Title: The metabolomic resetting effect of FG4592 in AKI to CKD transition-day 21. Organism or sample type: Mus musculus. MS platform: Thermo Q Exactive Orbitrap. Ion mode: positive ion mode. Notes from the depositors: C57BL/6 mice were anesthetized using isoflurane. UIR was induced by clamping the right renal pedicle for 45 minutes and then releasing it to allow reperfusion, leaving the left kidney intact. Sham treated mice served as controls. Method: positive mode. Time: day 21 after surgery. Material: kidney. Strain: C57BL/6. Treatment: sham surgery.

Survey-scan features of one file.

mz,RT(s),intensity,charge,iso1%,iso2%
297.0,337,4.6e5,-,-,-
215.1,337,3.8e5,-,-,-
297.1,337,3.6e5,-,-,-
326.1,337,3.4e5,-,-,-
137.1,337,2.9e5,-,-,-
274.2,337,2.4e5,-,-,-
247.1,338,4.9e6,1,13,-
194.1,338,1.8e6,-,-,-
102.1,338,1.8e6,-,-,-
264.1,338,1.1e6,1,11,-
263.1,338,1.1e6,-,-,-
156.0,338,9.4e5,-,-,-
208.1,338,5.4e5,-,-,-
158.1,338,5.0e5,-,-,-
271.1,338,3.6e5,-,-,-
155.1,338,3.0e5,-,-,-
125.1,338,2.5e5,-,-,-
153.1,338,2.4e5,-,-,-
158.1,340,3.5e5,-,-,-
216.1,340,3.5e5,-,-,-
99.5,340,3.2e5,-,-,-
112.1,340,3.1e5,-,-,-
210.1,341,5.2e6,1,13,-
132.1,341,4.7e6,-,-,-
324.2,341,3.6e6,1,22,-
155.0,341,2.3e6,-,-,-
83.1,341,1.6e6,-,-,-
123.1,341,1.6e6,-,-,-
367.1,341,1.4e6,1,23,-
298.1,341,8.8e5,-,-,-
222.1,341,5.9e5,-,-,-
245.1,341,4.1e5,-,-,-
172.2,341,2.4e5,-,-,-
250.1,343,2.3e6,1,10,-
145.0,343,1.4e6,-,-,-
144.1,343,1.2e6,-,-,-
216.1,343,5.7e5,-,-,-
228.2,343,5.0e5,-,-,-
120.1,344,3.0e6,-,-,-
205.1,344,2.3e6,1,14,-
127.1,344,2.1e6,-,-,-
276.1,344,9.5e5,-,-,-
209.1,344,4.8e5,-,-,-
129.1,344,4.4e5,-,-,-
216.6,344,4.2e5,-,-,-
138.1,344,3.8e5,-,-,-
306.1,344,2.9e5,-,-,-
262.1,346,4.8e6,-,-,-
136.1,346,8.4e5,-,-,-
186.1,346,4.2e5,-,-,-
187.1,346,3.3e5,-,-,-
125.1,346,2.6e5,-,-,-
211.1,346,2.6e5,-,-,-
131.0,347,3.8e6,-,-,-
163.1,347,1.7e6,1,20,8
328.1,347,1.3e6,-,-,-
156.0,347,1.3e6,-,-,-
144.1,347,1.2e6,-,-,-
114.1,347,7.8e5,-,-,-
84.1,347,7.3e5,-,-,-
140.1,347,6.4e5,-,-,-
132.1,349,4.2e6,1,9,4
103.1,349,3.9e6,-,-,-
118.1,349,3.4e6,1,7,24
259.1,349,3.3e6,1,19,-
444.2,349,2.2e6,1,29,-
116.1,349,2.1e6,1,14,-
167.1,349,2.0e6,-,-,-
127.0,349,1.8e6,-,-,-
102.1,349,1.7e6,-,-,-
207.1,349,1.4e6,-,-,-
144.1,349,1.4e6,-,-,-
128.1,349,1.3e6,-,-,-
190.1,349,1.2e6,-,-,-
107.1,349,1.1e6,-,-,-
148.1,349,7.3e5,-,-,-
93.1,349,7.3e5,-,-,-
129.1,349,6.3e5,-,-,-
121.1,349,5.0e5,-,-,-
206.1,349,3.3e5,-,-,-
131.0,350,4.3e6,-,-,-
459.3,350,2.9e6,1,27,-
103.1,350,2.6e6,-,-,-
166.1,350,2.5e6,-,-,-
252.1,350,1.1e6,-,-,-
160.1,350,1.0e6,1,13,-
111.1,350,9.1e5,-,-,-
347.2,350,5.8e5,-,-,-
354.1,350,3.6e5,-,-,-
182.1,350,3.0e5,-,-,-
154.1,350,2.4e5,-,-,-
130.1,351,5.2e6,-,-,-
237.1,351,2.5e6,1,10,-
267.1,351,2.2e6,1,11,-
155.0,351,2.2e6,-,-,-
116.1,351,1.3e6,-,-,-
136.1,351,7.0e5,-,-,-
220.1,351,6.5e5,-,-,-
172.1,351,4.4e5,-,-,-
281.2,351,3.7e5,-,-,-
513.1,351,3.7e5,-,-,-
262.2,351,2.9e5,-,-,-
140.1,351,2.7e5,-,-,-
192.1,351,2.6e5,-,-,-
228.1,353,4.0e6,-,-,-
205.1,353,2.2e6,-,-,-
171.1,353,1.9e6,1,9,-
290.2,353,1.6e6,-,-,-
121.1,353,1.2e6,-,-,-
240.1,353,1.1e6,1,13,-
398.1,353,1.0e6,1,15,-
104.1,353,1.0e6,-,-,-
208.1,353,6.7e5,-,-,-
114.1,353,6.6e5,1,16,-
120.1,353,5.6e5,-,-,-
249.1,355,1.8e6,1,13,-
224.1,355,8.9e5,1,19,-
261.1,355,3.1e5,-,-,-
160.1,355,2.9e5,-,-,-
152.1,355,2.5e5,-,-,-
99.0,355,2.5e5,-,-,-
229.1,356,1.3e6,-,-,-
146.1,356,1.2e6,1,11,-
114.1,356,5.9e5,-,-,-
221.1,356,5.8e5,-,-,-
129.1,356,4.7e5,-,-,-
137.1,356,2.5e5,-,-,-
423.2,356,2.5e5,-,-,-
125.1,356,2.5e5,-,-,-
324.2,358,3.1e6,-,-,-
273.2,358,7.9e5,-,-,-
251.1,358,7.6e5,-,-,-
230.1,358,5.6e5,-,-,-
664.2,358,5.0e5,-,-,-
158.1,358,3.5e5,-,-,-
133.1,358,3.1e5,-,-,-
332.6,358,2.8e5,-,-,-
169.1,358,2.6e5,-,-,-
102.1,359,1.8e6,1,6,-
190.0,359,1.1e6,1,15,-
130.1,359,6.8e5,-,-,-
98.1,359,2.4e5,-,-,-
298.1,361,5.1e6,1,15,-
384.1,361,3.9e6,1,14,-
171.1,361,2.1e6,1,13,7
325.2,361,1.6e6,1,16,-
219.1,361,1.2e6,1,18,-
144.1,361,1.1e6,1,6,-
252.1,361,7.0e5,1,10,-
189.1,361,4.1e5,-,-,-
160.1,361,3.5e5,-,-,-
155.1,361,2.5e5,-,-,-
195.1,362,2.4e6,1,10,7
240.2,362,2.3e6,-,-,-
83.1,362,2.3e6,-,-,-
226.1,362,1.8e6,1,10,-
312.1,362,1.1e6,-,-,-
275.2,362,9.4e5,-,-,-
342.1,362,6.9e5,-,-,-
129.1,362,5.6e5,-,-,-
158.1,362,5.3e5,-,-,-
227.1,362,5.1e5,-,-,-
216.1,362,5.0e5,-,-,-
140.1,362,3.4e5,-,-,-
167.0,362,3.2e5,-,-,-
206.1,362,3.2e5,-,-,-
142.1,362,3.0e5,-,-,-
168.9,362,2.4e5,-,-,-
155.0,364,2.1e6,-,-,-
145.0,364,1.3e6,-,-,-
382.1,364,1.2e6,1,18,-
217.1,364,7.4e5,-,-,-
131.1,364,3.3e5,-,-,-
169.1,364,3.1e5,-,-,-
187.1,364,2.8e5,-,-,-
171.1,364,2.7e5,-,-,-
125.1,364,2.6e5,-,-,-
202.1,365,3.1e6,-,-,-
137.0,365,2.4e6,1,3,13
113.0,365,1.3e6,-,-,-
184.1,365,1.1e6,1,20,12
359.1,365,1.0e6,-,-,-
258.1,365,5.7e5,-,-,-
151.1,365,3.7e5,-,-,-
188.1,365,3.5e5,-,-,-
192.1,365,3.2e5,-,-,-
168.1,365,3.0e5,-,-,-
170.1,365,2.5e5,-,-,-
324.2,367,3.1e6,-,-,-
128.1,367,3.1e6,1,12,-
205.1,367,2.1e6,-,-,-
102.1,367,1.6e6,-,-,-
231.2,367,1.5e6,-,-,-
144.1,367,1.3e6,-,-,-
145.1,367,1.1e6,-,-,-
218.1,367,5.0e5,-,-,-
140.1,367,4.5e5,-,-,-
158.0,367,4.0e5,-,-,-
252.2,367,2.7e5,-,-,-
171.1,368,2.0e6,-,-,-
203.1,368,1.8e6,1,10,-
230.1,368,1.7e6,-,-,-
184.2,368,1.4e6,1,16,-
432.2,368,1.1e6,-,-,-
199.2,368,8.7e5,1,13,-
230.1,368,7.1e5,-,-,-
216.6,368,6.0e5,-,-,-
199.2,368,5.5e5,1,20,-
196.1,368,5.2e5,-,-,-
279.1,368,4.9e5,-,-,-
208.1,368,4.4e5,-,-,-
318.2,368,3.6e5,-,-,-
152.1,368,2.6e5,-,-,-
199.1,368,2.5e5,-,-,-
243.2,370,3.7e6,1,4,-
485.4,370,2.2e6,-,-,-
151.1,370,4.7e5,-,-,-
223.1,370,2.9e5,-,-,-
144.1,371,9.3e5,-,-,-
158.1,371,5.5e5,-,-,-
393.2,371,5.1e5,-,-,-
250.1,371,4.5e5,-,-,-
221.1,371,3.7e5,-,-,-
334.2,371,2.6e5,-,-,-
232.1,373,1.6e6,-,-,-
203.1,373,7.7e5,-,-,-
264.1,373,7.5e5,-,-,-
233.1,373,6.8e5,-,-,-
138.1,373,4.3e5,-,-,-
178.1,373,3.5e5,-,-,-
132.1,374,4.2e6,1,7,4
205.1,374,2.1e6,1,13,-
194.1,374,2.0e6,-,-,-
144.1,374,1.2e6,1,6,-
107.1,374,5.2e5,-,-,-
129.1,374,5.1e5,-,-,-
522.3,374,3.6e5,-,-,-
137.1,374,2.5e5,-,-,-
102.1,376,1.8e6,-,-,-
123.1,376,1.4e6,-,-,-
128.1,376,1.2e6,-,-,-
224.1,376,8.2e5,-,-,-
170.1,376,5.2e5,-,-,-
176.1,376,3.2e5,-,-,-
158.0,376,3.1e5,-,-,-
99.1,376,3.0e5,-,-,-
169.1,376,2.9e5,-,-,-
211.1,376,2.4e5,-,-,-
232.2,377,2.4e6,1,17,-
200.0,377,1.4e6,1,14,-
190.0,377,1.2e6,-,-,-
183.0,377,1.1e6,-,-,-
124.0,377,9.4e5,-,-,-
130.1,377,7.4e5,-,-,-
114.1,377,6.0e5,-,-,-
114.1,377,5.1e5,-,-,-
423.2,377,4.2e5,-,-,-
187.1,377,3.4e5,1,22,-
268.1,377,3.3e5,-,-,-
152.1,377,3.1e5,-,-,-
98.1,377,2.7e5,-,-,-
179.1,377,2.5e5,-,-,-
155.0,379,2.6e6,1,7,-
166.1,379,1.2e6,-,-,-
172.0,379,1.0e6,1,13,-
261.1,379,9.8e5,-,-,-
140.1,379,3.3e5,-,-,-
445.2,379,2.8e5,-,-,-
392.3,379,2.7e5,-,-,-
288.2,379,2.4e5,-,-,-
208.1,381,9.3e5,1,18,-
231.2,381,4.7e5,-,-,-
138.1,381,4.5e5,-,-,-
171.1,382,1.9e6,-,-,-
144.1,382,1.1e6,-,-,-
144.1,382,1.1e6,-,-,-
237.2,382,3.0e5,-,-,-
83.1,384,2.4e6,-,-,-
190.0,384,1.2e6,-,-,-
166.1,384,1.1e6,-,-,-
203.1,384,9.4e5,-,-,-
472.2,384,6.1e5,-,-,-
153.0,384,5.5e5,-,-,-
129.1,384,5.2e5,-,-,-
158.1,384,4.3e5,-,-,-
167.0,384,4.0e5,-,-,-
182.1,384,3.2e5,-,-,-
137.0,385,2.6e6,-,-,-
232.2,385,1.9e6,-,-,-
244.2,385,1.7e6,-,-,-
523.3,385,1.7e6,-,-,-
170.0,385,1.5e6,-,-,-
121.0,385,4.6e5,-,-,-
262.1,385,2.9e5,-,-,-
130.1,387,7.2e5,-,-,-
111.1,387,6.5e5,-,-,-
122.1,387,5.2e5,-,-,-
171.1,388,2.0e6,-,-,-
189.2,388,7.6e5,-,-,-
114.1,388,6.6e5,-,-,-
204.1,388,4.5e5,1,19,-
264.2,388,3.0e5,-,-,-
125.1,388,2.9e5,-,-,-
205.1,390,1.9e6,-,-,-
273.1,390,1.9e6,1,17,-
304.1,390,1.6e6,-,-,-
102.1,390,1.0e6,-,-,-
224.1,390,7.8e5,1,21,-
164.0,390,3.6e5,-,-,-
139.0,390,3.0e5,-,-,-
344.1,390,2.4e5,-,-,-
158.1,391,4.8e5,-,-,-
221.2,393,3.0e6,-,-,-
136.1,393,1.7e6,-,-,-
239.1,393,1.3e6,-,-,-
116.1,393,1.2e6,-,-,-
284.2,393,9.5e5,-,-,-
441.3,393,6.6e5,-,-,-
224.1,393,5.4e5,-,-,-
300.1,393,5.2e5,-,-,-
142.1,393,4.9e5,-,-,-
138.1,393,4.6e5,-,-,-
176.1,393,4.0e5,-,-,-
171.1,394,2.1e6,-,-,-
200.0,394,1.4e6,-,-,-
257.2,394,9.2e5,-,-,-
107.1,394,5.3e5,-,-,-
376.2,394,4.2e5,-,-,-
169.1,394,3.3e5,-,-,-
310.2,396,3.4e6,-,-,-
229.2,396,3.0e6,1,11,23
304.2,396,1.7e6,1,24,-
384.8,396,1.5e6,-,-,-
605.5,396,3.2e5,-,-,-
304.1,398,3.1e6,1,14,-
446.2,398,2.9e6,1,4,-
144.1,398,8.7e5,-,-,-
447.2,398,5.9e5,-,-,-
140.1,398,3.1e5,-,-,-
237.2,398,2.9e5,-,-,-
504.6,398,2.6e5,-,-,-
504.9,398,2.4e5,-,-,-
504.7,398,2.4e5,-,-,-
318.2,399,5.1e6,1,15,-
325.2,399,5.4e5,-,-,-
247.1,399,5.0e5,-,-,-
174.1,399,2.4e5,-,-,-
144.1,401,1.0e6,-,-,-
144.1,401,9.1e5,-,-,-
146.1,401,5.0e5,-,-,-
133.1,401,3.5e5,-,-,-
187.1,401,3.3e5,-,-,-
585.4,401,2.7e5,-,-,-
293.2,401,2.5e5,-,-,-
83.1,402,2.7e6,-,-,-
206.0,402,9.8e5,1,12,-
114.1,402,9.0e5,1,10,-
374.0,402,5.5e5,-,-,-
259.2,402,4.9e5,-,-,-
159.1,404,2.8e6,1,16,6
254.2,404,1.8e6,1,12,-
102.1,404,1.8e6,1,9,-
128.1,404,1.2e6,-,-,-
170.1,404,8.0e5,-,-,-
152.1,404,4.8e5,-,-,-
439.1,404,4.4e5,1,25,-
158.1,404,3.8e5,-,-,-
89.5,404,3.0e5,-,-,-
159.1,405,5.0e6,1,9,4
144.1,405,3.3e6,1,11,12
137.0,405,2.2e6,1,18,5
217.1,405,2.2e6,1,10,-
209.1,405,2.2e6,-,-,-
231.1,405,1.7e6,-,-,-
130.1,405,1.6e6,1,5,-
409.2,405,1.5e6,-,-,-
170.1,405,1.4e6,-,-,-
160.1,405,1.3e6,1,13,-
224.1,405,9.9e5,-,-,-
194.1,405,8.5e5,-,-,-
337.1,405,8.1e5,-,-,-
114.1,405,6.2e5,1,14,-
227.1,405,4.3e5,-,-,-
167.0,405,4.1e5,-,-,-
120.0,405,3.1e5,-,-,-
257.2,407,3.6e6,-,-,-
119.1,407,2.4e6,1,11,-
786.2,407,7.9e5,1,43,-
439.1,407,6.4e5,1,17,-
117.1,407,6.0e5,-,-,-
151.1,407,6.0e5,-,-,-
120.1,407,5.8e5,-,-,-
165.0,407,3.1e5,-,-,-
143.1,407,3.0e5,-,-,-
164.1,407,2.6e5,-,-,-
157.0,408,3.6e6,-,-,-
241.1,408,2.0e6,-,-,-
246.2,408,1.8e6,-,-,-
141.0,408,1.8e6,-,-,-
127.0,408,1.3e6,-,-,-
